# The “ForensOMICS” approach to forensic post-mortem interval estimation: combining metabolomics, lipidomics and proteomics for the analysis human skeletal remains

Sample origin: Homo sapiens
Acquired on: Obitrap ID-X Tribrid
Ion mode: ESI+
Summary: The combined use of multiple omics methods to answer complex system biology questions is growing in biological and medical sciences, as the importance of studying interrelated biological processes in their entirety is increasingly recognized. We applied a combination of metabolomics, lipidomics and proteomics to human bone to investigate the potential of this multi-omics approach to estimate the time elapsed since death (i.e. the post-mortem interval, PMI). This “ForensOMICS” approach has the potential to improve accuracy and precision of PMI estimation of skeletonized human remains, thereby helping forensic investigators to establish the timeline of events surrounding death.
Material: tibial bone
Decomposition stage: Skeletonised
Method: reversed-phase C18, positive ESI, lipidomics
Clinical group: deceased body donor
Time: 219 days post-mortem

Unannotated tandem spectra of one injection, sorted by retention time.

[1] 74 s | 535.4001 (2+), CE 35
173.4620   100
173.4484   16
133.0856   15
933.6451   12
261.2445   10
262.3884   10
229.7570   9
129.0168   9
176.8165   8
184.5521   8
151.8262   8
221.7544   8
136.1181   8
195.0338   8
214.7449   8
187.6126   7
123.4136   7
118.3726   7
115.9908   6
117.4731   6
112.3427   5

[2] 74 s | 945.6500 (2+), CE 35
173.4633   100
942.1669   11
1331.9053   11
1036.6570   11
985.3330   10
872.9287   10
1618.1384   10
930.5189   10
221.8526   10
959.2805   9
165.3497   9
194.8127   9
177.8444   9
171.7997   8
208.9456   8
176.9020   8
160.6957   8
195.3823   7

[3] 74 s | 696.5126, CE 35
89.0593   100
133.0855   78
427.2180   40
555.1299   39
82.0721   38
316.3826   37
227.9379   35
317.3389   34

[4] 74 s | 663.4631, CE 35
663.4623   100
495.2659   46
439.2032   27
551.3288   24
607.3905   24
383.1408   18
327.0770   13
89.0595   7
250.0860   7
314.1618   7
359.2778   6
406.3331   6
237.0609   6
201.1669   6
166.9687   5
172.1498   5
95.0437   5

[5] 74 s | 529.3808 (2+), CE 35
173.4654   100
173.4558   81
133.0852   28
439.9651   22
328.7964   22
166.3159   20
384.8801   19
423.1917   18
147.2726   18
302.3964   18
160.8160   17
331.7476   17
197.8838   16
123.0663   14
140.8164   14
153.7570   14
107.0832   14
105.8041   14
117.6030   13
136.2874   13
110.3153   12
105.6474   12
102.4347   12

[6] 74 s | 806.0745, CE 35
133.0854   100
89.0594   94
258.0215   65
416.0273   56
497.4999   52
460.0150   52
493.1445   49
267.2846   48
355.1567   47
327.0237   47
161.8966   44
211.1767   43
113.1143   37
138.8512   35
119.0372   32
95.0996   30

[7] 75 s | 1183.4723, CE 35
516.9646   100
469.3305   100
291.8292   96
216.1896   91
282.7165   85
136.1246   67

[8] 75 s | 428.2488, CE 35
123.1169   100
406.3013   91
164.9201   90
282.7681   90
315.7881   86

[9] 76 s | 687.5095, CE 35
89.0594   100
133.0856   69
88.0857   32
115.0752   31
129.1055   30

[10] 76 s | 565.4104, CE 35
89.0594   100
435.1397   82
557.5741   81
108.0260   73
158.8795   68
133.0854   67
350.8450   66
231.8994   63
74.0819   61

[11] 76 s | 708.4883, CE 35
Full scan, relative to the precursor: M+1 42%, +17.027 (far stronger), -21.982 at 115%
708.4977   100
495.2694   62
663.4598   37
89.0600   32
607.3920   29
439.2057   28
133.0863   27
691.4655   19
551.3334   19
383.1421   18
189.7854   15
457.3293   15
358.1625   14
160.1501   13
380.7389   13
152.1627   12
160.1085   12
292.9784   12
630.1894   12

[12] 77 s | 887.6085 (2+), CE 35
173.4582   100
173.4676   18
844.2243   10
799.1201   10
532.9333   10
314.4107   9
470.8653   9
177.1116   9
411.2386   9
414.6726   8
264.5493   8
164.1658   8
198.1637   8
202.3049   7
150.2124   7
145.9218   6

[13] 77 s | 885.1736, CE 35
876.4643   100
401.2138   88
213.9936   86
313.3408   79
133.0858   76
185.8651   76
173.8612   75
125.1041   75
151.9259   66
156.9974   66
134.8276   57
115.8483   53
94.9245   45

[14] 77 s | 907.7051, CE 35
133.0855   100
317.7495   44
693.5916   43
177.1123   41
498.4537   39
296.3153   37
406.0344   37
377.9673   36
562.7867   33
131.9187   27
131.1675   27
101.9855   23

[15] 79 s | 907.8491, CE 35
133.0855   100
642.2055   61
438.8517   58
291.3023   58
347.4204   56
558.4395   54
193.8318   46
153.9612   45
130.1102   42
136.9189   39

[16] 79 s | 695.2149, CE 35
173.4596   100
177.1118   51
221.1382   27
686.9985   18
689.8074   14
454.7066   14
287.8549   14
199.1253   14
561.6838   13
471.9590   13
519.4052   12
233.4308   11
185.8496   10
164.3466   10
225.9698   10
186.0198   10
192.0375   9
192.3009   9

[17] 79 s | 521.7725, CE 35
330.8441   100
89.0594   80
133.0855   56
256.2446   33
377.0208   33
413.2333   33
215.9562   33
519.9318   31

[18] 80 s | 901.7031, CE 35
133.0855   100
177.1116   33
563.3516   23
886.0281   21
373.9796   20
102.0670   16
137.1689   15
133.0983   14
125.0994   13

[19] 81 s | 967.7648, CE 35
133.0857   100
454.3053   51
738.0608   51
650.9601   43
343.8696   41
296.9303   38
212.2264   37
177.1119   34
176.9170   34
174.0879   32
164.8318   32
133.1119   27

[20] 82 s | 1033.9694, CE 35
133.0854   100
912.5308   64
626.6536   63
598.9431   57
235.8115   57
979.3192   56
262.8199   55
648.3563   54
564.7356   52
452.3340   51
398.8271   51
690.1553   50
224.8803   48
126.9892   45

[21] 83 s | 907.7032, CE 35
133.0855   100
212.1023   87
414.8257   85
756.5543   85
487.0853   84
227.8328   82
145.8575   62
129.9627   53
102.8987   47

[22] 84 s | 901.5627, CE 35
133.0857   100
177.1113   58
882.4388   47
277.9478   44
143.1212   42
186.9045   42
117.0907   38
286.8679   38
143.9685   37

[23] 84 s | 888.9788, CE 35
133.0855   100
510.8630   63
465.5324   61
635.5309   61
240.1876   54
238.0909   54
321.7920   54
206.1292   48
166.8148   46

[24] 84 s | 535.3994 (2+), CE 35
173.4580   100
133.0854   53
177.1116   34
173.4670   20
635.3760   11
117.0905   10
317.5990   10
373.3859   9
401.2448   9
342.1684   9
164.0571   9
401.2928   8
158.5604   8
119.9688   7
134.1494   7
106.7294   6

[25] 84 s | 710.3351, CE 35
89.0601   100
133.0867   61
624.1096   22
177.1123   21
400.4905   20
407.2002   19
120.0858   19
82.8860   19
92.1143   17

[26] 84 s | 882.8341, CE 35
133.0857   100
177.1115   79
713.7657   78
719.5610   75
313.0287   69
126.8789   47
123.0282   47

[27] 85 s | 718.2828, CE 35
89.0600   100
133.0863   82
177.1127   56
164.1193   36
87.0440   34
353.9459   32
644.1674   32
594.8971   31
311.9458   30

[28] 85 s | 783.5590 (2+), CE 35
173.4612   100
1006.0969   8
348.7398   8
395.5375   7
336.5131   7
398.8521   7
300.9077   7
293.6667   6
235.9695   6
149.4577   6
241.0787   6
133.0855   5
136.0316   5

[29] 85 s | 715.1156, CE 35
89.0600   100
133.0863   54
177.1135   37
434.4100   37
693.3779   34
245.7989   32
390.9302   32
87.0447   30
242.8532   29

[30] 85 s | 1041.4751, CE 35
695.3036   100
1018.2202   97
965.9479   96
702.6535   94
676.5770   84
509.9026   82
133.0854   80
189.0025   80
264.8777   80
148.9402   75
